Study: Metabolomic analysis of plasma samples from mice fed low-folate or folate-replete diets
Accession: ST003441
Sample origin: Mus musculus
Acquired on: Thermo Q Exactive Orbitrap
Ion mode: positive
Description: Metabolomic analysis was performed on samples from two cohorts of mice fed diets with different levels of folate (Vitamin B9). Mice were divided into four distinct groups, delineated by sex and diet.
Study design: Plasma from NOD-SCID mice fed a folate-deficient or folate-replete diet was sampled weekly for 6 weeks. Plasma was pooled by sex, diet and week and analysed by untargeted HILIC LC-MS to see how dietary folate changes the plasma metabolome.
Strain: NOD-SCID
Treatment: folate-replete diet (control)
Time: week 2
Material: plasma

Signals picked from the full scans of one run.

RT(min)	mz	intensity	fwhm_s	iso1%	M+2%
16.51	351.937	1.3e5	106	-	-
16.51	352.909	8.7e4	124	-	-
16.53	100.076	1.3e5	302	-	-
16.53	162.076	9.8e4	140	-	-
16.61	215.094	1.3e5	153	-	-
16.61	226.180	8.0e4	213	-	-
16.64	297.960	9.1e4	102	-	-
16.66	121.966	1.2e5	174	-	-
16.68	311.945	1.0e5	182	-	-
16.70	125.071	6.1e5	193	-	-
16.72	186.124	1.1e5	165	-	-
16.72	406.202	8.5e4	33	-	-
16.74	152.047	2.6e5	156	-	-
16.74	173.117	1.1e5	163	-	-
16.76	384.221	7.3e4	58	-	-
16.80	327.008	1.9e5	478	-	-
16.80	235.913	1.2e5	129	-	-
16.82	212.109	1.1e5	145	-	-
16.84	212.106	2.6e5	148	-	-
16.84	208.191	7.9e4	66	-	-
16.86	104.071	4.2e5	161	-	-
16.86	109.101	1.8e5	159	-	-
16.86	274.932	1.4e5	131	-	-
16.88	452.880	1.2e5	81	-	-
16.88	212.015	9.4e4	26	-	-
16.88	233.967	9.0e4	176	-	-
16.92	375.937	1.1e5	168	-	-
16.92	198.001	1.0e5	153	-	-
16.94	212.103	1.9e5	49	-	-
16.94	241.154	1.2e5	140	-	-
16.96	86.060	1.3e5	176	-	-
16.96	74.096	1.1e5	168	-	-
16.98	155.107	2.3e5	170	-	-
16.98	125.107	7.7e4	157	-	-
17.00	172.116	1.4e5	197	-	-
17.00	218.936	8.2e4	182	-	-
17.02	142.086	8.4e4	174	-	-
17.04	322.910	9.7e4	143	-	-
17.04	149.060	9.2e4	198	-	-
17.08	274.944	9.3e4	139	-	-
17.10	382.876	1.3e5	186	-	-
17.12	212.175	9.5e4	19	-	-
17.16	212.081	1.0e5	83	-	-
17.16	171.138	8.8e4	204	-	-
17.18	168.069	2.8e5	41	-	-
17.18	162.929	9.2e4	137	-	-
17.20	406.203	8.9e4	39	-	-
17.26	73.065	1.0e6	42	-	-
17.26	233.915	1.4e5	130	-	-
17.26	277.199	8.3e4	95	-	-
17.26	195.123	7.5e4	7	-	-
17.28	168.138	1.8e5	163	-	-
17.28	217.107	8.7e4	165	-	-
17.28	219.174	7.5e4	156	-	-
17.30	213.094	1.7e5	167	-	-
17.30	173.137	7.6e4	59	-	-
17.34	193.095	2.1e5	130	-	-
17.34	128.071	1.2e5	262	-	-
17.40	194.085	3.0e5	147	-	-
17.42	172.133	6.9e5	174	-	-
17.42	374.903	2.2e5	90	-	-
17.42	445.164	2.1e5	89	-	-
17.42	257.149	1.2e5	171	-	-
17.45	126.103	1.8e5	172	-	-
17.47	438.841	1.0e5	70	-	-
17.53	143.040	1.6e5	157	-	-
17.53	296.926	1.1e5	56	-	-
17.53	139.050	1.1e5	165	-	-
17.53	244.933	9.7e4	146	-	-
17.55	186.944	2.1e5	41	-	-
17.55	212.175	8.5e4	16	-	-
17.55	163.075	8.0e4	11	-	-
17.57	144.927	4.8e5	49	-	-
17.57	164.930	1.7e5	24	-	-
17.57	202.922	1.7e5	46	-	-
17.57	344.892	7.3e4	18	-	-
17.61	202.180	2.1e5	289	-	-
17.61	250.892	1.6e5	13	-	-
17.61	290.884	1.4e5	10	-	-
17.61	226.937	1.4e5	17	-	-
17.61	268.893	1.3e5	11	-	-
17.61	202.934	1.0e5	10	-	-
17.61	154.044	9.8e4	137	-	-
17.63	292.908	1.3e5	7	-	-
17.63	186.912	1.0e5	32	-	-
17.63	226.905	7.9e4	13	-	-
17.63	356.856	7.6e4	7	-	-
17.67	405.199	3.2e5	134	-	-
17.71	194.115	3.3e5	36	-	-
17.73	111.055	1.1e5	168	-	-
17.73	817.720	1.0e5	5	-	-
17.75	103.955	1.1e5	152	-	-
17.77	170.096	3.5e5	518	-	-
17.77	180.964	2.0e5	9	-	-
17.77	203.223	1.4e5	34	-	-
17.81	128.991	6.4e5	8	-	-
17.81	250.178	1.2e5	19	-	-
17.81	136.076	1.1e5	35	-	-
17.81	192.131	1.1e5	54	-	-
17.82	256.059	2.9e5	8	-	-
17.82	910.720	1.4e5	6	-	-
17.84	192.168	2.8e5	13	-	-
17.84	939.746	2.7e5	12	-	-
17.84	279.159	2.2e5	518	-	-
17.84	433.331	2.2e5	397	-	-
17.84	500.330	2.0e5	15	-	-
17.84	84.044	1.1e5	13	-	-
17.86	813.774	5.0e5	14	-	-
17.86	694.846	4.1e5	14	-	-
17.86	131.107	3.4e5	257	-	-
17.86	677.813	2.9e5	16	-	-
17.86	426.868	2.8e5	17	-	-
17.86	758.818	2.3e5	9	-	-
17.86	358.918	2.2e5	9	-	-
17.86	504.850	2.0e5	14	-	-
17.86	193.081	1.7e5	24	-	-
17.86	142.967	1.4e5	11	-	-
17.88	884.793	9.8e5	11	-	-
17.88	928.757	9.0e5	16	-	-
17.88	731.751	8.9e5	10	-	-
17.88	625.786	8.8e5	16	-	-
17.88	583.810	8.0e5	15	-	-
17.88	749.800	7.6e5	11	-	-
17.88	769.809	7.4e5	10	-	-
17.88	645.810	6.6e5	16	-	-
17.88	990.757	6.5e5	14	-	-
17.88	234.929	6.4e5	18	-	-
17.88	833.784	6.3e5	10	-	-
17.88	968.776	6.3e5	14	-	-
17.88	853.791	5.7e5	15	-	-
17.88	780.800	5.6e5	16	-	-
17.88	875.774	5.5e5	14	-	-
17.88	864.782	5.4e5	11	-	-
17.88	762.764	4.8e5	13	-	-
17.88	128.937	4.7e5	15	-	-
17.88	866.756	4.5e5	15	-	-
17.88	615.814	4.0e5	9	-	-
17.88	824.764	3.1e5	11	-	-
17.88	610.864	3.1e5	18	-	-
17.88	84.963	3.0e5	10	-	-
17.88	316.920	2.8e5	9	-	-
17.88	590.856	2.3e5	7	-	-
17.88	606.293	2.2e5	14	-	-
17.88	320.904	2.1e5	18	-	-
17.88	442.875	1.9e5	7	-	-
17.90	393.864	1.0e6	16	-	-
17.90	466.856	9.2e5	15	-	-
17.90	718.801	9.0e5	11	-	-
17.90	844.773	8.9e5	15	-	-
17.90	696.819	8.9e5	13	-	-
17.90	656.801	8.1e5	14	-	-
17.90	477.846	7.2e5	11	-	-
17.90	528.856	7.0e5	15	-	-
17.90	464.857	6.2e5	15	-	-
17.90	252.025	5.4e5	28	-	-
17.90	802.782	5.4e5	14	-	-
17.90	771.782	5.1e5	10	-	-
17.90	447.348	4.3e5	13	-	-
17.90	689.773	3.9e5	13	-	-
17.90	559.855	3.5e5	13	-	-
17.90	315.906	3.1e5	8	-	-
17.90	234.824	2.8e5	16	-	-
17.90	519.822	2.6e5	17	-	-
17.90	436.357	2.5e5	13	-	-
17.90	773.754	2.4e5	15	-	-
17.90	413.873	2.1e5	17	-	-
17.90	102.974	1.7e5	15	-	-
17.90	73.195	1.4e5	11	-	-
17.90	72.758	1.3e5	9	-	-
17.90	70.754	1.2e5	7	-	-
17.90	77.640	1.1e5	8	-	-
17.92	539.847	1.0e6	13	-	-
17.92	603.820	1.0e6	11	-	-
17.92	497.856	8.8e5	13	-	-
17.92	572.805	8.6e5	13	-	-
17.92	687.800	6.7e5	16	-	-
17.92	954.684	5.8e5	14	-	-
17.92	811.801	5.6e5	10	-	-
17.92	709.782	5.5e5	11	-	-
17.92	817.720	4.6e5	10	-	-
17.92	674.836	3.6e5	9	-	-
17.92	793.764	3.4e5	7	-	-
17.92	700.766	2.9e5	15	-	-
17.92	404.886	2.6e5	18	-	-
17.92	73.196	2.6e5	14	-	-
17.92	542.322	2.1e5	9	-	-
17.94	826.738	1.0e6	15	-	-
17.94	526.883	9.5e5	17	-	-
17.94	707.810	8.0e5	15	-	-
17.94	179.065	7.3e5	23	-	-
17.94	870.701	6.7e5	14	-	-
17.94	729.792	6.4e5	10	-	-
17.94	727.819	6.3e5	10	-	-
17.94	917.766	5.6e5	11	-	-
17.94	932.702	5.0e5	13	-	-
17.94	886.764	4.5e5	18	-	-
17.94	455.864	3.5e5	18	-	-
17.94	795.738	3.0e5	14	-	-
17.94	248.931	2.9e5	18	-	-
17.94	562.330	2.6e5	10	-	-
17.94	937.775	2.6e5	17	-	-
17.94	815.746	2.6e5	18	-	-
17.94	317.916	2.1e5	9	-	-
17.94	341.048	1.6e5	8	-	-
17.96	634.819	1.1e6	14	-	-
17.96	342.886	1.0e6	17	-	-
17.96	800.810	1.0e6	16	-	-
17.96	711.755	9.1e5	14	-	-
17.96	643.838	6.5e5	15	-	-
17.96	382.879	6.0e5	18	-	-
17.96	128.945	5.9e5	17	-	-
17.96	685.827	5.8e5	14	-	-
17.96	667.792	5.6e5	17	-	-
17.96	128.963	5.2e5	21	-	-
17.96	526.831	5.0e5	13	-	-
17.96	601.847	5.0e5	18	-	-
17.96	778.828	3.0e5	16	-	-
17.96	275.032	2.9e5	18	-	-
17.96	822.740	2.8e5	16	-	-
17.96	292.921	2.6e5	18	-	-
17.96	487.868	2.4e5	17	-	-
17.96	553.313	2.2e5	16	-	-
17.96	655.329	2.2e5	7	-	-
17.96	606.795	2.1e5	7	-	-
17.96	203.223	1.8e5	126	-	-
17.96	213.036	1.8e5	23	-	-
17.96	75.200	1.2e5	9	-	-
17.98	128.961	7.9e5	18	-	-
17.98	234.930	6.8e5	12	-	-
17.98	274.926	6.7e5	12	-	-
17.98	784.734	6.6e5	15	-	-
17.98	791.792	5.9e5	16	-	-
17.98	740.783	4.7e5	14	-	-
17.98	319.903	4.6e5	17	-	-
17.98	855.764	4.2e5	16	-	-
17.98	897.756	3.9e5	14	-	-
17.98	420.318	2.9e5	510	-	-
17.98	699.769	2.6e5	10	-	-
17.98	910.721	2.5e5	8	-	-
17.98	488.869	1.9e5	9	-	-
18.00	950.737	6.8e5	15	-	-
18.00	403.885	4.9e5	17	-	-
18.00	128.965	4.2e5	16	-	-
18.00	169.980	3.7e5	20	-	-
18.00	751.772	3.6e5	18	-	-
18.00	837.717	3.4e5	13	-	-
18.00	274.792	2.4e5	14	-	-
18.00	739.813	2.3e5	16	-	-
18.02	128.980	2.0e5	10	-	-
18.02	173.154	1.2e5	74	-	-
18.04	274.922	3.0e5	7	-	-
18.04	158.087	2.6e5	21	-	-
18.04	275.028	2.1e5	6	-	-
18.04	235.011	1.8e5	7	-	-
18.04	835.755	1.6e5	9	-	-
18.04	214.028	1.6e5	16	-	-
18.04	292.908	1.1e5	12	-	-
18.05	360.878	3.0e5	18	-	-
18.05	256.059	2.6e5	16	-	-
18.05	234.902	1.7e5	8	-	-
18.05	165.114	1.3e5	120	-	-
18.05	286.928	1.1e5	10	-	-
18.05	250.178	1.1e5	15	-	-
18.07	296.051	4.3e5	30	-	-
18.07	413.266	1.1e5	12	-	-
18.09	166.975	1.1e6	30	-	-
18.09	128.994	3.9e5	8	-	-
18.09	253.059	1.4e5	13	-	-
18.09	86.060	1.3e5	122	-	-
18.13	140.972	2.3e5	35	-	-
18.15	112.980	9.0e5	5	-	-
18.15	290.269	1.5e5	114	-	-
18.15	186.944	1.2e5	13	-	-
18.17	128.916	4.6e5	12	-	-
18.17	136.022	1.7e5	120	-	-
18.17	172.153	8.1e4	113	-	-
18.19	84.911	8.9e4	9	-	-
18.21	324.908	9.0e5	12	-	-
18.21	192.965	4.9e5	13	-	-
18.21	430.872	3.7e5	13	-	-
18.21	470.865	2.9e5	12	-	-
18.21	218.944	2.0e5	11	-	-
18.21	323.907	8.3e4	9	-	-
18.21	272.033	7.8e4	8	-	-
18.23	228.007	5.2e5	11	-	-
18.23	364.900	5.1e5	13	-	-
18.23	152.972	2.9e5	12	-	-
18.23	642.801	1.3e5	9	-	-
18.23	408.890	1.3e5	8	-	-
18.23	111.979	1.3e5	16	-	-
18.23	192.131	1.1e5	116	-	-
18.23	182.949	1.1e5	10	-	-
18.25	536.837	2.7e5	11	-	-
18.25	152.128	2.4e5	509	-	-
18.25	334.874	1.4e5	11	-	-
18.25	257.936	1.3e5	9	-	-
18.27	356.856	6.7e5	14	-	-
18.27	396.848	4.6e5	12	-	-
18.27	502.813	2.2e5	10	-	-
18.27	568.784	2.1e5	10	-	-
18.27	268.902	1.2e5	12	-	-
18.27	440.838	1.1e5	13	-	-
18.27	163.133	1.1e5	116	-	-
18.27	674.747	1.1e5	11	-	-
18.27	308.934	9.6e4	8	-	-
18.27	608.803	8.6e4	5	-	-
18.27	414.898	8.4e4	7	-	-
18.29	462.820	2.8e5	13	-	-
18.29	242.963	1.7e5	11	-	-
18.29	418.856	1.2e5	11	-	-
18.29	252.890	1.1e5	12	-	-
18.29	608.777	1.1e5	10	-	-
18.29	348.927	9.6e4	8	-	-
18.29	330.876	8.6e4	7	-	-
18.29	144.923	7.9e4	13	-	-
18.31	212.084	1.0e5	11	-	-
18.33	184.920	6.6e5	18	-	-
18.33	412.822	3.1e5	33	-	-
18.33	518.787	1.7e5	11	-	-
18.33	138.919	1.6e5	28	-	-
18.33	292.882	9.4e4	18	-	-
18.33	97.006	7.8e4	11	-	-
18.35	266.866	1.0e6	14	-	-
18.35	478.794	2.6e5	11	-	-
18.35	584.758	1.3e5	8	-	-
18.35	600.733	1.1e5	14	-	-
18.35	350.848	9.6e4	16	-	-
18.35	456.812	9.5e4	11	-	-
18.37	306.858	8.2e5	34	-	-
18.37	372.830	4.8e5	33	-	-
18.37	494.768	2.1e5	29	-	-
18.37	308.856	1.2e5	29	-	-
18.37	202.892	1.0e5	18	-	-
18.37	534.761	9.9e4	27	-	-
18.37	127.953	9.2e4	12	-	-
18.39	200.894	5.2e5	17	-	-
18.39	224.913	2.4e5	20	-	-
18.39	218.103	1.4e5	41	-	-
18.39	240.886	1.2e5	16	-	-
18.39	80.954	1.2e5	17	-	-
18.39	130.952	9.8e4	13	-	-
18.39	366.822	7.9e4	28	-	-
18.39	738.643	7.4e4	11	-	-
18.41	282.839	8.8e5	22	-	-
18.41	388.804	3.9e5	28	-	-
18.41	428.796	2.2e5	31	-	-
18.41	268.864	1.4e5	17	-	-
18.41	232.040	1.1e5	28	-	-
18.41	340.804	1.0e5	21	-	-
18.41	430.794	8.6e4	24	-	-
18.41	472.786	8.4e4	24	-	-
18.41	550.735	7.8e4	25	-	-
18.41	488.760	7.8e4	25	-	-
18.43	322.832	6.1e5	25	-	-
18.43	404.777	3.1e5	21	-	-
18.43	216.868	3.0e5	14	-	-
18.43	284.837	2.2e5	21	-	-
18.43	444.770	2.0e5	24	-	-
18.43	510.742	1.9e5	23	-	-
18.43	210.089	1.3e5	27	-	-
18.43	374.828	1.1e5	31	-	-
18.43	429.240	9.2e4	41	-	-
18.45	96.928	4.9e5	16	-	-
18.45	324.830	1.5e5	22	-	-
18.45	390.801	1.1e5	27	-	-
18.45	382.796	9.0e4	21	-	-
18.45	260.857	8.8e4	12	-	-
18.45	332.162	8.1e4	44	-	-
18.47	338.806	3.3e5	21	-	-
18.47	245.979	2.1e5	23	-	-
18.47	300.811	1.8e5	16	-	-
18.47	460.744	1.5e5	17	-	-
18.47	229.120	1.4e5	23	-	-
18.47	314.787	1.4e5	12	-	-
18.47	143.927	1.1e5	13	-	-
18.47	406.775	9.4e4	19	-	-
18.47	180.872	8.6e4	13	-	-
18.47	446.768	7.5e4	18	-	-
18.49	198.923	5.5e5	25	-	-
18.49	298.813	5.4e5	17	-	-
18.49	420.751	1.5e5	17	-	-
18.49	526.716	1.5e5	19	-	-
18.49	542.690	8.2e4	15	-	-
18.49	632.679	8.0e4	19	-	-
18.49	422.749	7.9e4	10	-	-
18.51	354.780	1.5e5	16	-	-
18.51	232.842	8.5e4	10	-	-
18.53	288.007	1.1e5	22	-	-
18.53	266.152	8.1e4	41	-	-
18.59	199.169	7.5e4	30	-	-
18.67	277.095	8.7e4	42	-	-
18.69	212.179	7.5e4	23	-	-
18.71	421.173	3.1e5	53	23	-
18.79	212.081	8.0e4	16	-	-
18.81	88.076	6.3e5	314	-	-
18.83	250.892	5.0e5	29	-	-
18.83	193.134	1.2e5	88	-	-
18.85	118.086	1.0e6	65	-	-
18.87	329.005	1.9e5	124	-	-
18.91	154.044	9.8e4	110	-	-
